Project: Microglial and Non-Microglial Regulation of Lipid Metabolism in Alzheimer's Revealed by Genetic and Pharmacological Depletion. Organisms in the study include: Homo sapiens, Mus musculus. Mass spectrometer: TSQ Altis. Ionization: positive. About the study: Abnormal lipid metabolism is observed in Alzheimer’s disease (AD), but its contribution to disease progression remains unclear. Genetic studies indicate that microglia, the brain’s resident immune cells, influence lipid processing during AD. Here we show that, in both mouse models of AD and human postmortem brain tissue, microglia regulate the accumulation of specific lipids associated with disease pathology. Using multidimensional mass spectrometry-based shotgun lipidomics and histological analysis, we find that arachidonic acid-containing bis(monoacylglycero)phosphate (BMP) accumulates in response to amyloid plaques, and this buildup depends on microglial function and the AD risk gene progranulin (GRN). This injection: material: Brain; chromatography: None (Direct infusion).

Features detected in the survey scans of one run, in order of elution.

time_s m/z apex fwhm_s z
18 888.2 3.4e5 10 -
18 885.9 3.3e5 10 -
18 962.0 3.3e5 6 -
18 956.0 3.1e5 4 -
19 852.7 4.1e5 7 -
19 582.3 4.0e5 13 -
19 689.3 4.0e5 11 -
19 886.4 3.8e5 30 -
19 984.3 3.5e5 15 -
19 714.0 3.5e5 8 -
19 655.7 3.4e5 11 -
19 865.2 4.0e5 3 -
19 888.6 3.9e5 18 -
19 976.2 3.8e5 8 -
19 656.6 3.5e5 7 -
19 974.3 3.5e5 16 -
19 988.3 3.0e5 9 -
20 578.8 4.0e5 19 -
20 990.6 3.7e5 10 -
20 927.9 3.7e5 15 -
20 568.7 3.0e5 5 -
20 958.3 2.9e5 6 -
20 785.9 4.1e5 4 -
20 667.8 3.8e5 6 -
20 964.5 3.8e5 22 -
20 610.2 3.7e5 12 -
20 856.1 3.4e5 5 -
20 729.0 3.2e5 8 -
21 542.5 3.6e5 4 -
21 967.7 3.4e5 8 -
21 933.4 3.3e5 7 -
21 520.5 3.3e5 7 -
21 925.0 3.2e5 15 -
21 982.3 3.1e5 5 -
21 994.9 3.0e5 16 1
21 876.2 3.9e5 21 1
21 623.1 3.8e5 26 -
21 981.6 3.6e5 21 1
21 725.9 2.7e5 5 -
21 549.8 2.6e5 9 -
22 865.5 4.0e5 18 -
22 969.5 3.9e5 21 -
22 895.8 3.9e5 6 -
22 558.1 3.8e5 14 -
22 822.9 3.8e5 5 -
22 686.1 3.7e5 20 -
22 949.6 3.7e5 11 -
22 979.6 3.4e5 15 -
22 959.3 3.3e5 4 -
22 960.7 3.1e5 10 -
22 706.8 3.9e5 3 -
22 628.3 3.7e5 16 -
22 968.9 3.5e5 10 -
22 513.7 3.2e5 8 -
23 906.4 3.6e5 9 -
23 978.7 3.3e5 5 -
23 926.5 3.3e5 6 -
23 688.3 2.9e5 3 -
23 620.6 3.8e5 5 -
23 971.6 3.7e5 8 -
23 895.3 3.6e5 4 -
23 975.6 3.5e5 21 -
23 727.8 3.5e5 4 -
23 991.4 3.3e5 6 -
23 998.0 3.0e5 7 -
23 966.1 2.8e5 6 -
23 989.5 2.7e5 5 -
24 625.8 4.0e5 8 -
24 508.4 3.9e5 4 -
24 922.1 3.5e5 5 -
24 970.9 3.5e5 5 -
24 908.2 3.3e5 12 -
24 973.0 3.2e5 11 -
24 588.6 3.1e5 5 -
24 985.7 2.4e5 3 -
24 890.7 4.0e5 21 -
24 955.5 3.4e5 12 -
24 897.2 3.2e5 5 -
24 912.0 2.7e5 4 -
25 601.8 4.0e5 25 -
25 893.0 3.4e5 4 -
25 665.5 3.2e5 6 -
25 990.8 3.1e5 17 -
25 602.4 4.1e5 29 -
25 959.6 3.8e5 26 -
25 540.2 3.7e5 6 -
25 688.8 3.6e5 8 -
25 684.6 3.3e5 3 -
26 672.9 4.0e5 5 -
26 686.9 4.0e5 10 -
26 854.9 3.9e5 4 -
26 940.5 3.8e5 22 -
26 970.5 3.8e5 20 -
26 675.9 3.7e5 3 -
26 655.3 3.5e5 17 -
26 656.1 3.3e5 13 -
26 646.5 3.3e5 15 -
27 994.5 4.0e5 26 -
27 665.1 4.0e5 5 -
27 942.3 3.8e5 9 -
